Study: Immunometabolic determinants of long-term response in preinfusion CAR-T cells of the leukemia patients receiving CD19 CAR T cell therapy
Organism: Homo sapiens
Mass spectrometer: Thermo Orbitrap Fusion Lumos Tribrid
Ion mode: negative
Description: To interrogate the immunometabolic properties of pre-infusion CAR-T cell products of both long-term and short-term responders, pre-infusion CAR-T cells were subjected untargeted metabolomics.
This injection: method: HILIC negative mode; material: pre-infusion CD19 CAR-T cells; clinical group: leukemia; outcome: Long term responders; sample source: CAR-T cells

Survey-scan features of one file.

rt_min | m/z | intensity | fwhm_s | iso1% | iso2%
1.03 | 185.0819 | 1.2e5 | 13 | - | -
1.03 | 257.1394 | 1.2e5 | 3 | - | -
1.03 | 173.1184 | 1.2e5 | 6 | - | -
1.03 | 113.0608 | 1.2e5 | 5 | - | -
1.03 | 199.0984 | 1.2e5 | 4 | - | -
1.03 | 352.2133 | 1.2e5 | 2 | - | -
1.03 | 273.1345 | 1.1e5 | 3 | - | -
1.03 | 241.1444 | 1.1e5 | 3 | - | -
1.03 | 317.1608 | 1.0e5 | 2 | - | -
1.03 | 253.1445 | 1.0e5 | 4 | - | -
1.03 | 271.1188 | 1.0e5 | 2 | - | -
1.03 | 227.1286 | 9.7e4 | 4 | - | -
1.03 | 433.3328 | 9.4e4 | 2 | - | -
1.03 | 201.1506 | 9.3e4 | 2 | - | -
1.03 | 211.0977 | 8.9e4 | 3 | - | -
1.03 | 405.2859 | 8.3e4 | 2 | - | -
1.03 | 243.1236 | 8.0e4 | 3 | - | -
1.03 | 111.0452 | 8.0e4 | 5 | - | -
1.03 | 227.0932 | 7.8e4 | 5 | - | -
1.03 | 215.1290 | 7.8e4 | 3 | - | -
1.03 | 474.9641 | 7.7e4 | 14 | - | -
1.03 | 201.1140 | 7.7e4 | 4 | - | -
1.03 | 447.1347 | 6.9e4 | 3 | - | -
1.03 | 257.1032 | 6.8e4 | 4 | - | -
1.03 | 473.3638 | 6.6e4 | 2 | - | -
1.03 | 283.1548 | 6.5e4 | 2 | - | -
1.03 | 127.0765 | 6.4e4 | 3 | - | -
1.03 | 201.0774 | 6.4e4 | 14 | - | -
1.03 | 97.0659 | 6.3e4 | 7 | - | -
1.03 | 229.1079 | 6.3e4 | 2 | - | -
1.03 | 166.9937 | 6.0e4 | 268 | - | -
1.03 | 217.1079 | 5.7e4 | 3 | - | -
1.03 | 299.0261 | 5.5e4 | 3 | - | -
1.03 | 287.1134 | 5.3e4 | 5 | - | -
1.03 | 197.0817 | 5.2e4 | 5 | - | -
1.03 | 127.0037 | 5.0e4 | 10 | - | -
1.03 | 112.0404 | 4.9e4 | 25 | - | -
1.03 | 141.0557 | 4.9e4 | 22 | - | -
1.03 | 149.0609 | 4.8e4 | 6 | - | -
1.03 | 285.1344 | 4.8e4 | 3 | - | -
1.03 | 155.8744 | 4.4e4 | 5 | - | -
1.03 | 157.1234 | 4.2e4 | 16 | - | -
1.03 | 273.0977 | 4.1e4 | 14 | - | -
1.03 | 181.0871 | 4.0e4 | 9 | - | -
1.03 | 125.0608 | 4.0e4 | 14 | - | -
1.03 | 179.0713 | 3.7e4 | 5 | - | -
1.03 | 766.5408 | 2.5e5 | 2 | - | -
1.03 | 265.0748 | 1.7e5 | 4 | - | -
1.03 | 750.5436 | 1.4e5 | 2 | - | -
1.03 | 178.2914 | 1.2e5 | 5 | - | -
1.03 | 742.5413 | 1.1e5 | 3 | - | -
1.03 | 131.0350 | 8.8e4 | 75 | - | -
1.03 | 202.0424 | 8.5e4 | 3 | - | -
1.03 | 740.5236 | 7.6e4 | 2 | - | -
1.03 | 213.0772 | 5.0e4 | 4 | - | -
1.03 | 236.9717 | 4.5e4 | 3 | - | -
1.03 | 279.3760 | 3.5e4 | 13 | - | -
1.04 | 215.0145 | 1.1e5 | 8 | - | -
1.05 | 100.0040 | 2.6e5 | 16 | - | -
1.05 | 341.9659 | 2.4e5 | 12 | 18 | -
1.05 | 156.0302 | 4.3e4 | 14 | - | -
1.05 | 130.0510 | 3.7e4 | 18 | - | -
1.06 | 348.9742 | 8.4e4 | 6 | - | -
1.06 | 228.9804 | 8.2e4 | 36 | - | -
1.06 | 687.5448 | 6.8e4 | 4 | - | -
1.06 | 733.5513 | 5.1e4 | 4 | - | -
1.06 | 759.5668 | 5.0e4 | 3 | - | -
1.06 | 163.0401 | 3.8e4 | 14 | - | -
1.06 | 142.0203 | 3.6e4 | 12 | - | -
1.07 | 268.9631 | 9.5e4 | 12 | - | -
1.07 | 432.9537 | 6.2e4 | 14 | - | -
1.07 | 125.0244 | 3.9e4 | 20 | - | -
1.07 | 162.0421 | 3.4e4 | 19 | - | -
1.07 | 242.9597 | 3.1e4 | 4 | - | -
1.08 | 92.9749 | 2.9e5 | 23 | - | -
1.08 | 94.9719 | 1.1e5 | 18 | - | -
1.08 | 143.0354 | 6.2e4 | 149 | - | -
1.08 | 155.8657 | 4.6e4 | 6 | - | -
1.08 | 94.0298 | 4.1e4 | 14 | - | -
1.08 | 116.0434 | 3.1e4 | 19 | - | -
1.08 | 110.0360 | 2.9e4 | 53 | - | -
1.09 | 111.0200 | 3.0e5 | 28 | - | -
1.09 | 154.0986 | 1.3e5 | 13 | - | -
1.09 | 156.9908 | 2.8e4 | 14 | - | -
1.09 | 260.9969 | 2.7e4 | 19 | - | -
1.10 | 100.0040 | 2.9e5 | 21 | - | -
1.10 | 131.0714 | 6.3e4 | 17 | - | -
1.10 | 153.8686 | 6.3e4 | 6 | - | -
1.11 | 263.9496 | 2.2e5 | 13 | - | -
1.12 | 244.9757 | 8.9e4 | 12 | - | -
1.12 | 265.9468 | 8.1e4 | 13 | - | -
1.12 | 116.9343 | 1.8e5 | 5 | - | -
1.12 | 288.9753 | 4.3e4 | 12 | - | -
1.12 | 215.1030 | 3.3e4 | 12 | - | -
1.12 | 154.0258 | 3.0e4 | 5 | - | -
1.13 | 136.8917 | 2.3e5 | 7 | - | -
1.13 | 142.9441 | 1.6e5 | 12 | - | -
1.13 | 135.8947 | 8.5e4 | 7 | - | -
1.13 | 200.8596 | 7.9e4 | 6 | - | -
1.13 | 108.9963 | 5.8e4 | 11 | - | -
1.13 | 425.1236 | 4.6e4 | 12 | - | -
1.13 | 339.2000 | 4.4e4 | 13 | - | -
1.13 | 230.8696 | 3.9e4 | 7 | - | -
1.13 | 264.9503 | 3.3e4 | 8 | - | -
1.13 | 492.3460 | 2.8e4 | 4 | - | -
1.14 | 116.9209 | 1.9e5 | 11 | - | -
1.14 | 113.9262 | 1.0e5 | 12 | - | -
1.14 | 460.7637 | 6.7e4 | 6 | 39 | -
1.14 | 246.1125 | 4.1e4 | 5 | - | -
1.14 | 152.9863 | 3.7e4 | 9 | - | -
1.14 | 295.0851 | 3.1e4 | 10 | - | -
1.14 | 297.9588 | 2.9e4 | 14 | - | -
1.15 | 93.0094 | 2.7e5 | 8 | - | -
1.15 | 98.9391 | 2.1e5 | 11 | - | -
1.15 | 289.0868 | 1.4e5 | 3 | - | -
1.15 | 102.9320 | 1.3e5 | 11 | - | -
1.15 | 118.9269 | 1.2e5 | 8 | - | -
1.15 | 213.9635 | 9.1e4 | 4 | - | -
1.15 | 212.9107 | 7.9e4 | 8 | - | -
1.15 | 80.9743 | 5.4e4 | 4 | - | -
1.15 | 120.0166 | 5.0e4 | 18 | - | -
1.15 | 172.0617 | 5.0e4 | 13 | - | -
1.15 | 72.0091 | 3.9e4 | 34 | - | -
1.15 | 204.9722 | 3.7e4 | 14 | - | -
1.15 | 170.0458 | 3.1e4 | 10 | - | -
1.16 | 94.9806 | 3.1e5 | 7 | - | -
1.16 | 128.9497 | 1.5e5 | 11 | - | -
1.16 | 213.0553 | 8.8e4 | 4 | - | -
1.16 | 133.9236 | 8.8e4 | 11 | - | -
1.17 | 197.0935 | 8.3e4 | 15 | - | -
1.17 | 287.9755 | 7.7e4 | 21 | - | -
1.17 | 145.0870 | 6.0e4 | 23 | - | -
1.17 | 156.9985 | 4.7e4 | 18 | - | -
1.17 | 82.0410 | 4.0e4 | 13 | - | -
1.17 | 473.7712 | 3.9e4 | 11 | - | -
1.18 | 112.9877 | 1.6e5 | 5 | - | -
1.18 | 202.0575 | 1.5e5 | 12 | - | -
1.18 | 287.9790 | 1.2e5 | 7 | - | -
1.18 | 239.0324 | 8.3e4 | 13 | - | -
1.18 | 100.9260 | 4.7e4 | 13 | - | -
1.18 | 143.0462 | 4.0e4 | 211 | - | -
1.18 | 86.0247 | 3.8e4 | 23 | - | -
1.18 | 89.0213 | 3.4e4 | 14 | - | -
1.18 | 169.0508 | 3.2e4 | 16 | - | -
1.18 | 310.1409 | 3.0e4 | 8 | - | -
1.18 | 471.7557 | 2.9e4 | 3 | - | -
1.18 | 157.0619 | 2.9e4 | 12 | - | -
1.18 | 164.0354 | 2.7e4 | 14 | - | -
1.19 | 197.0610 | 5.2e4 | 3 | - | -
1.19 | 144.0667 | 5.1e4 | 22 | - | -
1.19 | 231.0878 | 3.6e4 | 14 | - | -
1.19 | 144.0302 | 3.1e4 | 20 | - | -
1.19 | 210.9995 | 6.7e4 | 178 | - | -
1.19 | 117.9191 | 5.4e4 | 12 | - | -
1.19 | 259.9994 | 3.5e4 | 12 | - | -
1.19 | 459.7557 | 3.3e4 | 4 | - | -
1.19 | 268.1303 | 3.1e4 | 11 | - | -
1.19 | 147.0118 | 2.7e4 | 17 | - | -
1.20 | 242.1033 | 8.3e4 | 14 | - | -
1.20 | 133.0507 | 5.4e4 | 14 | - | -
1.20 | 257.9471 | 5.4e4 | 159 | - | -
1.20 | 323.9610 | 5.0e4 | 11 | - | -
1.20 | 130.9492 | 3.8e4 | 6 | - | -
1.20 | 137.0275 | 3.5e4 | 13 | - | -
1.21 | 76.9700 | 1.1e5 | 20 | - | -
1.21 | 288.0090 | 1.1e5 | 3 | - | -
1.21 | 202.1026 | 1.0e5 | 7 | - | -
1.21 | 136.9912 | 8.4e4 | 157 | - | -
1.21 | 201.6867 | 8.4e4 | 3 | 51 | -
1.21 | 100.9368 | 8.2e4 | 9 | - | -
1.21 | 582.3780 | 8.0e4 | 9 | - | -
1.21 | 464.3145 | 6.7e4 | 5 | - | -
1.21 | 255.0876 | 5.4e4 | 7 | - | -
1.21 | 186.9736 | 4.6e4 | 8 | - | -
1.21 | 224.0929 | 4.2e4 | 11 | - | -
1.21 | 243.0062 | 4.1e4 | 21 | - | -
1.21 | 78.9590 | 3.4e4 | 13 | - | -
1.22 | 169.0174 | 1.5e5 | 10 | - | -
1.22 | 248.0800 | 1.3e5 | 4 | 33 | -
1.22 | 156.0013 | 6.6e4 | 163 | - | -
1.22 | 163.0253 | 3.4e4 | 12 | - | -
1.22 | 314.9281 | 3.3e4 | 73 | - | -
1.22 | 305.9868 | 3.2e4 | 10 | - | -
1.22 | 241.9963 | 3.1e4 | 6 | - | -
1.22 | 180.0300 | 2.7e4 | 15 | - | -
1.23 | 280.9974 | 5.5e4 | 15 | - | -
1.23 | 88.0149 | 5.0e4 | 11 | - | -
1.23 | 198.9908 | 2.7e4 | 41 | - | -
1.24 | 84.9512 | 1.1e5 | 9 | - | -
1.24 | 221.0307 | 8.8e4 | 36 | - | -
1.24 | 246.9401 | 5.5e4 | 9 | - | -
1.24 | 174.9546 | 4.2e4 | 42 | - | -
1.25 | 82.9541 | 2.9e5 | 10 | - | -
1.25 | 199.0076 | 1.5e5 | 17 | 13 | -
1.25 | 233.9242 | 1.1e5 | 48 | - | -
1.25 | 292.9457 | 8.8e4 | 63 | - | -
1.25 | 116.0099 | 7.3e4 | 11 | - | -
1.25 | 258.9577 | 5.5e4 | 13 | - | -
1.25 | 173.9575 | 5.3e4 | 18 | - | -
1.25 | 156.0051 | 4.2e4 | 82 | - | -
1.25 | 197.9939 | 3.1e4 | 88 | - | -
1.26 | 109.9420 | 2.0e5 | 36 | - | -
1.26 | 154.9474 | 1.5e5 | 19 | - | -
1.26 | 112.9818 | 6.4e4 | 7 | - | -
1.26 | 118.9328 | 5.3e4 | 69 | - | -
1.26 | 88.0149 | 4.1e4 | 4 | - | -
1.26 | 116.9251 | 4.1e4 | 39 | - | -
1.26 | 135.9709 | 3.9e4 | 49 | - | -
1.27 | 124.9914 | 2.2e5 | 12 | - | -
1.27 | 112.9885 | 1.5e5 | 15 | - | -
1.27 | 96.9601 | 6.7e4 | 14 | - | -
1.27 | 135.9498 | 5.5e4 | 26 | - | -
1.27 | 139.9381 | 2.1e5 | 14 | - | -
1.29 | 116.0099 | 7.8e4 | 4 | - | -
1.29 | 257.9388 | 4.5e4 | 18 | - | -
1.29 | 236.9530 | 4.0e4 | 7 | - | -
1.29 | 272.8832 | 3.9e4 | 4 | - | -
1.29 | 195.9064 | 3.1e4 | 5 | - | -
1.29 | 409.1084 | 3.0e4 | 2 | - | -
1.30 | 160.9114 | 1.4e5 | 129 | - | -
1.30 | 334.9385 | 4.1e4 | 26 | - | -
1.30 | 94.0047 | 3.6e4 | 121 | - | -
1.30 | 293.8910 | 2.8e4 | 39 | - | -
1.32 | 234.9215 | 7.9e4 | 14 | - | -
1.32 | 316.9820 | 5.2e4 | 25 | - | -
1.33 | 87.0087 | 3.1e5 | 16 | - | -
1.33 | 114.9341 | 2.5e5 | 115 | - | -
1.33 | 310.9020 | 7.3e4 | 32 | - | -
1.33 | 257.9605 | 6.3e4 | 17 | - | -
1.36 | 292.8913 | 1.2e5 | 46 | - | -
1.36 | 116.9341 | 3.0e5 | 10 | - | -
1.36 | 202.0547 | 7.1e4 | 5 | - | -
1.36 | 88.0149 | 3.8e4 | 4 | - | -
1.37 | 161.0105 | 6.7e4 | 157 | - | -
1.38 | 213.0555 | 2.6e5 | 3 | 18 | -
1.38 | 149.9051 | 2.9e4 | 22 | - | -
1.39 | 139.9381 | 2.0e5 | 19 | - | -
1.39 | 79.9573 | 3.0e4 | 20 | - | -
1.40 | 94.9806 | 2.9e5 | 11 | - | -
1.40 | 116.9345 | 2.7e5 | 2 | - | -
1.40 | 116.0099 | 8.3e4 | 25 | - | -
1.40 | 216.8537 | 4.8e4 | 71 | - | -
1.40 | 207.0119 | 4.4e4 | 17 | - | -
1.41 | 129.9895 | 2.8e4 | 135 | - | -
1.42 | 158.9118 | 1.5e5 | 120 | - | -
1.42 | 124.9840 | 8.7e4 | 20 | - | -
1.42 | 162.9138 | 4.2e4 | 14 | - | -
1.42 | 249.9765 | 4.0e4 | 33 | - | -
1.43 | 112.9892 | 1.7e5 | 13 | - | -
1.43 | 116.9322 | 7.6e4 | 13 | - | -
1.43 | 83.0502 | 4.6e4 | 5 | - | -
1.43 | 85.0063 | 3.5e4 | 15 | - | -
1.44 | 115.0400 | 2.4e5 | 3 | - | -
1.44 | 127.0401 | 1.0e5 | 29 | - | -
1.44 | 202.0474 | 4.8e4 | 3 | - | -
1.44 | 356.1717 | 6.7e4 | 4 | - | -
1.45 | 93.0094 | 2.9e5 | 18 | - | -
1.45 | 236.1053 | 2.5e5 | 4 | 11 | -
1.45 | 113.9943 | 1.4e5 | 13 | - | -
1.45 | 220.1468 | 6.2e4 | 5 | - | -
1.45 | 71.0138 | 3.4e4 | 93 | - | -
1.46 | 202.0595 | 2.1e5 | 6 | - | -
1.46 | 202.1025 | 1.1e5 | 7 | - | -
1.46 | 201.6860 | 9.4e4 | 3 | - | -
1.46 | 178.2910 | 4.7e4 | 6 | - | -
1.46 | 109.9996 | 2.7e4 | 25 | - | -
1.46 | 160.0404 | 2.7e4 | 3 | - | -
1.47 | 129.0557 | 2.7e5 | 8 | - | -
1.47 | 113.9896 | 1.7e5 | 2 | - | -
1.47 | 172.1060 | 3.0e4 | 8 | - | -
1.48 | 202.4734 | 9.2e4 | 8 | - | -
1.49 | 115.0400 | 3.0e5 | 3 | - | -
1.49 | 243.1793 | 7.7e4 | 20 | - | -
1.49 | 214.8794 | 2.9e4 | 16 | - | -
1.50 | 201.3523 | 7.7e4 | 3 | - | -
1.50 | 202.8092 | 7.7e4 | 6 | - | -
1.50 | 202.1088 | 6.9e4 | 11 | - | -
1.50 | 398.1236 | 3.6e4 | 38 | - | -
1.51 | 115.0036 | 2.4e5 | 64 | - | -
1.51 | 143.9914 | 7.8e4 | 139 | - | -
1.52 | 372.9718 | 3.6e4 | 88 | - | -
1.53 | 121.9441 | 2.7e4 | 34 | - | -
1.54 | 94.9806 | 2.6e5 | 10 | - | -
1.54 | 202.0513 | 7.6e4 | 3 | - | -
1.54 | 201.9069 | 4.9e4 | 29 | - | -
1.54 | 88.0149 | 4.0e4 | 8 | - | -
1.55 | 194.9060 | 2.4e5 | 17 | - | -
1.55 | 277.1444 | 5.5e4 | 6 | - | -
1.55 | 236.9531 | 3.2e4 | 15 | - | -
1.55 | 235.9539 | 2.7e4 | 28 | - | -
1.56 | 158.9445 | 4.1e4 | 6 | - | -
1.56 | 195.9062 | 3.0e4 | 10 | - | -
1.57 | 202.0994 | 1.2e5 | 8 | - | -
1.58 | 245.9836 | 9.3e4 | 175 | - | -
1.59 | 93.0094 | 2.7e5 | 5 | - | -
1.59 | 297.1342 | 5.6e4 | 21 | - | -
1.60 | 116.9341 | 2.7e5 | 5 | - | -
1.60 | 129.0194 | 2.2e5 | 54 | - | -
1.60 | 158.9457 | 6.2e4 | 6 | - | -
1.61 | 112.9898 | 1.5e5 | 22 | - | -
1.61 | 288.0016 | 7.9e4 | 5 | - | -
1.61 | 160.9432 | 6.0e4 | 101 | - | -
1.61 | 87.0087 | 3.1e5 | 5 | - | -
1.62 | 288.0130 | 1.2e5 | 203 | - | -
1.63 | 228.1603 | 1.6e5 | 14 | - | -
1.63 | 288.0090 | 1.0e5 | 9 | - | -
1.64 | 131.0350 | 6.2e4 | 30 | - | -
1.65 | 112.9991 | 3.1e5 | 6 | - | -
1.65 | 156.9446 | 2.2e5 | 127 | - | -
1.65 | 201.6862 | 8.8e4 | 5 | - | -
1.65 | 202.0448 | 5.7e4 | 3 | - | -
1.65 | 134.8653 | 3.2e4 | 27 | - | -
1.65 | 160.8683 | 3.1e4 | 59 | - | -
1.65 | 213.1132 | 2.9e4 | 78 | - | -
1.67 | 94.9806 | 2.5e5 | 23 | - | -
1.67 | 112.9893 | 1.5e5 | 6 | - | -
1.67 | 118.9269 | 1.3e5 | 12 | - | -
1.68 | 202.0897 | 3.1e5 | 4 | - | -
1.68 | 289.9922 | 2.6e5 | 263 | - | -
1.68 | 227.9730 | 1.4e5 | 261 | - | -
1.68 | 202.4754 | 9.4e4 | 11 | - | -
1.68 | 173.1183 | 5.0e4 | 33 | - | -
1.68 | 173.0041 | 4.8e4 | 37 | - | -
1.69 | 116.9342 | 2.8e5 | 6 | - | -
1.69 | 287.9791 | 1.1e5 | 21 | - | -
1.69 | 225.1128 | 2.7e4 | 72 | - | -
1.69 | 159.0662 | 2.1e5 | 35 | - | -
1.69 | 88.0150 | 4.0e4 | 7 | - | -
1.70 | 112.9991 | 2.8e5 | 3 | - | -
1.70 | 139.9381 | 2.2e5 | 3 | - | -
1.70 | 166.0145 | 1.1e5 | 59 | - | -
1.70 | 112.9810 | 5.7e4 | 8 | - | -
1.71 | 119.9470 | 6.3e4 | 61 | - | -
1.71 | 89.8136 | 3.8e4 | 5 | - | -
1.72 | 201.6839 | 1.2e5 | 6 | - | -
1.72 | 202.1153 | 3.1e4 | 5 | - | -
1.75 | 202.0581 | 1.7e5 | 8 | - | -
1.75 | 112.9822 | 5.5e4 | 22 | - | -
1.76 | 85.0065 | 4.5e4 | 13 | - | -
1.76 | 178.2934 | 4.1e4 | 4 | - | -
1.76 | 116.9253 | 2.8e4 | 4 | - | -
1.77 | 112.9991 | 2.9e5 | 3 | - | -
1.77 | 159.9425 | 7.5e4 | 109 | - | -
1.77 | 114.9898 | 4.8e4 | 133 | - | -
1.78 | 202.0545 | 1.2e5 | 4 | - | -
1.78 | 264.9400 | 4.8e4 | 163 | - | -
1.78 | 161.9356 | 4.1e4 | 78 | - | -
1.79 | 116.9341 | 2.8e5 | 2 | - | -
1.79 | 202.4734 | 1.2e5 | 10 | - | -
1.79 | 275.0358 | 4.0e4 | 74 | - | -
1.79 | 158.8710 | 3.0e4 | 70 | - | -
1.80 | 89.8135 | 3.5e4 | 7 | - | -
1.80 | 224.0929 | 2.9e4 | 7 | - | -
1.80 | 138.9377 | 2.8e4 | 47 | - | -
1.80 | 300.9679 | 2.7e4 | 85 | - | -
1.81 | 202.0995 | 1.6e5 | 5 | - | -
1.81 | 111.9375 | 1.1e5 | 72 | - | -
1.81 | 114.9492 | 1.1e5 | 123 | - | -
1.82 | 112.9991 | 2.8e5 | 3 | - | -
1.82 | 202.0612 | 2.7e5 | 7 | - | -
1.82 | 133.9918 | 6.3e4 | 25 | - | -
1.82 | 238.9126 | 5.9e4 | 51 | - | -
1.82 | 146.9083 | 4.5e4 | 67 | - | -
1.82 | 195.9065 | 3.2e4 | 13 | - | -
1.82 | 158.9315 | 3.1e4 | 5 | - | -
1.82 | 236.9530 | 3.1e4 | 3 | - | -
1.82 | 213.0550 | 3.0e4 | 9 | - | -
1.83 | 201.6821 | 8.2e4 | 8 | - | -
1.85 | 214.1445 | 6.6e4 | 15 | - | -
1.86 | 171.9578 | 3.4e4 | 24 | - | -
1.87 | 93.0094 | 3.0e5 | 14 | - | -
1.88 | 112.9991 | 2.8e5 | 5 | - | -
1.88 | 217.1079 | 2.9e4 | 184 | - | -
1.88 | 254.9611 | 2.7e4 | 30 | - | -
1.88 | 194.9890 | 2.7e4 | 209 | - | -
1.88 | 160.9356 | 3.0e5 | 75 | - | -
1.88 | 109.9421 | 2.8e5 | 18 | - | -
1.88 | 123.9021 | 2.7e5 | 11 | - | -
1.88 | 202.1024 | 9.1e4 | 7 | - | -
1.88 | 287.0032 | 7.6e4 | 250 | - | -
1.88 | 202.4763 | 6.9e4 | 12 | - | -
1.88 | 195.0497 | 5.8e4 | 34 | - | -
1.88 | 149.9447 | 5.6e4 | 85 | - | -
1.88 | 285.8880 | 4.9e4 | 68 | - | -
1.89 | 112.9896 | 1.4e5 | 8 | - | -
1.89 | 158.9455 | 6.2e4 | 29 | - | -
1.89 | 305.9867 | 3.2e4 | 56 | - | -
1.90 | 184.9380 | 1.6e5 | 50 | - | -
1.90 | 113.9942 | 9.3e4 | 4 | - | -
1.90 | 116.0099 | 6.7e4 | 57 | - | -
1.90 | 186.9335 | 6.6e4 | 58 | - | -
1.90 | 178.2917 | 4.3e4 | 4 | - | -
1.90 | 193.8803 | 3.1e4 | 42 | - | -
1.91 | 141.9377 | 8.0e4 | 51 | - | -
1.91 | 130.9573 | 3.3e4 | 123 | - | -
1.92 | 116.9342 | 2.9e5 | 4 | - | -
1.92 | 202.0581 | 1.4e5 | 5 | - | -
1.92 | 136.9421 | 7.3e4 | 47 | - | -
1.93 | 112.9991 | 2.6e5 | 4 | - | -
1.93 | 138.9408 | 8.7e4 | 74 | - | -
